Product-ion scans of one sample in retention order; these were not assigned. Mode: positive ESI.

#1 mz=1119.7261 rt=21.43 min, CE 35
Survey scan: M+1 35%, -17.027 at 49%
617.378:434 812.570:281 895.397:227 1059.094:999

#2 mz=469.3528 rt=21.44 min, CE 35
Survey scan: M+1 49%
237.100:118 288.048:296 310.167:301 315.877:239 330.694:141 339.235:708 340.191:780 349.306:102 361.237:201 377.163:106 412.726:199 413.434:491 415.103:159 425.235:561 434.111:212 438.037:190 440.960:106 442.167:328 451.179:999 454.077:241 455.061:420 460.028:900

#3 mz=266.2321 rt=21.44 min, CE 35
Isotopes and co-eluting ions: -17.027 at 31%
166.094:110 167.079:52 174.007:63 175.072:70 194.917:42 201.985:688 203.029:55 225.074:48 237.971:999 238.958:51 249.085:92 250.227:110 250.976:509

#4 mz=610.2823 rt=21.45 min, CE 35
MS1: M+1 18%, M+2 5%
195.118:148 236.243:78 365.206:127 366.201:50 368.278:106 397.283:999 398.295:241 436.076:149 448.234:973 449.233:256 577.283:243 578.296:87

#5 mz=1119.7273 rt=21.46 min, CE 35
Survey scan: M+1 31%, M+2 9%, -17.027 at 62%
682.917:453 761.420:569 988.001:999 1102.465:422

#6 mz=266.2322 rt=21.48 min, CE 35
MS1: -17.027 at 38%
165.068:44 165.970:126 166.997:62 174.178:63 202.077:547 237.956:999 248.201:60 250.058:61 250.983:326

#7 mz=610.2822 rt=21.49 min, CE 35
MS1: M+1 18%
195.071:147 236.189:78 365.271:121 366.286:47 368.170:117 397.215:999 398.240:280 436.140:158 448.220:976 449.199:249 577.279:238 578.328:101

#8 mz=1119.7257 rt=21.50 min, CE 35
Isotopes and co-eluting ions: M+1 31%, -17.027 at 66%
413.145:999 1083.502:583 1101.773:82

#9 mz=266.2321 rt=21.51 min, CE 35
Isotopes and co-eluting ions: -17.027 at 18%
166.067:128 167.037:95 174.013:82 202.112:647 203.191:43 223.155:49 225.050:46 238.033:999 248.051:149 249.081:916 250.180:105 251.086:277

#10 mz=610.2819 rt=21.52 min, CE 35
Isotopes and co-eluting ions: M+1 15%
195.090:146 236.210:68 365.224:108 366.209:41 368.195:121 397.237:999 398.262:261 436.113:139 448.209:979 449.238:270 577.271:250 578.292:94

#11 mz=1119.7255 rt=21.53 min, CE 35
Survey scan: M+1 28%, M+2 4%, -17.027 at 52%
609.416:462 650.323:991 718.267:643 838.628:859 873.811:342 1008.702:999 1048.766:561 1101.053:325

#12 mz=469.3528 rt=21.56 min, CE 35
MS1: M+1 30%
307.954:84 309.222:244 310.120:999

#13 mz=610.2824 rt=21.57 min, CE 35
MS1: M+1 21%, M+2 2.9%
195.136:155 236.150:61 365.261:115 366.293:44 368.208:116 397.272:973 398.253:344 436.216:119 448.185:999 449.210:261 577.273:228 578.372:111

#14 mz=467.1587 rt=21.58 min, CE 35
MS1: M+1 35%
308.048:999

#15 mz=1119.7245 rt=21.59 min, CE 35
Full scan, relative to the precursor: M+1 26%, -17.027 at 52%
609.314:614 640.111:999 762.404:467 832.481:145 863.346:257 867.834:114 895.433:164 903.127:143 1002.001:294 1041.755:420 1052.456:78 1054.616:108 1073.063:348

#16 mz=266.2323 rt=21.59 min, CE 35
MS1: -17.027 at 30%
138.133:47 166.061:125 174.147:68 202.135:679 238.040:999 238.849:81 249.255:500 251.158:378

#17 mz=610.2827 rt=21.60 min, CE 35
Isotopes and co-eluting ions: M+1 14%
195.119:146 236.145:72 365.292:115 366.253:46 368.197:111 397.226:992 398.330:267 436.171:127 448.211:999 449.175:270 577.289:222 578.304:92 592.265:40

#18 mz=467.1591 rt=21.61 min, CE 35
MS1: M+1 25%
308.084:999

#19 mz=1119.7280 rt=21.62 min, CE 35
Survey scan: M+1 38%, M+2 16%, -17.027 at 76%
475.754:746 508.031:999 657.951:390 811.241:771 971.456:328 1005.673:305 1039.575:488 1071.457:168

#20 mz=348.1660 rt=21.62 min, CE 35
174.112:221 175.176:59 201.208:368 273.202:533 288.102:72 317.106:999 330.136:639 331.114:427

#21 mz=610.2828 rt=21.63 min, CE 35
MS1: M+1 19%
195.132:130 236.158:76 365.281:131 368.135:96 397.230:990 398.221:256 436.194:143 448.193:999 449.229:228 577.257:231 578.215:83

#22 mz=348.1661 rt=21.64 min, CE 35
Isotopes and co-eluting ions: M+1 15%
174.080:197 201.155:400 273.110:510 288.140:88 317.106:999 330.166:804 331.134:570

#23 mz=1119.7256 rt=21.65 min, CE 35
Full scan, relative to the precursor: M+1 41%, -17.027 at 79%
458.228:186 648.420:200 895.555:143 1024.744:250 1091.806:354 1098.535:999

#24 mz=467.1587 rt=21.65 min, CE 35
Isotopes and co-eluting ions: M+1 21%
308.065:999

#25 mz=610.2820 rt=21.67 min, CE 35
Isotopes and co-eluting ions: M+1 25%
195.058:145 236.190:71 365.161:115 366.245:53 368.166:101 397.258:999 398.275:270 436.205:139 448.225:986 449.306:310 577.317:233 578.415:82

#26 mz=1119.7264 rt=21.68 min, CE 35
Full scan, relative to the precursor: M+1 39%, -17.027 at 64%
485.359:456 804.232:289 894.919:999

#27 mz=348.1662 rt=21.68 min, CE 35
139.106:41 158.203:53 174.116:192 201.128:443 273.112:572 288.114:64 299.234:45 317.085:999 330.152:792 331.147:586

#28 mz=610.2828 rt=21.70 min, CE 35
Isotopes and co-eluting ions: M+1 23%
195.114:141 236.165:67 365.284:126 366.270:43 368.181:105 397.284:999 398.334:237 436.201:144 448.163:969 449.212:263 577.283:225 578.320:85

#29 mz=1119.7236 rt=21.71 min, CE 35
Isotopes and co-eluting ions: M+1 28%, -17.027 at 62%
360.212:982 628.449:385 895.103:728 923.604:999 943.933:485 1035.885:443 1091.275:858

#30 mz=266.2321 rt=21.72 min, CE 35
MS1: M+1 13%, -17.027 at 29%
166.098:120 167.164:46 174.009:67 195.124:43 202.057:553 223.019:54 225.231:44 230.780:42 237.979:999 239.000:41 248.185:129 249.116:401 250.039:69 251.046:250

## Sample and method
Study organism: Brassica oleracea var. capitata
Acquired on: LTQ-FT (Thermo Fisher Scientific)
Sample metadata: cultivar: YR Tenkuu; tissue: leaf; organism: Brassica oleracea var. capitata
Study: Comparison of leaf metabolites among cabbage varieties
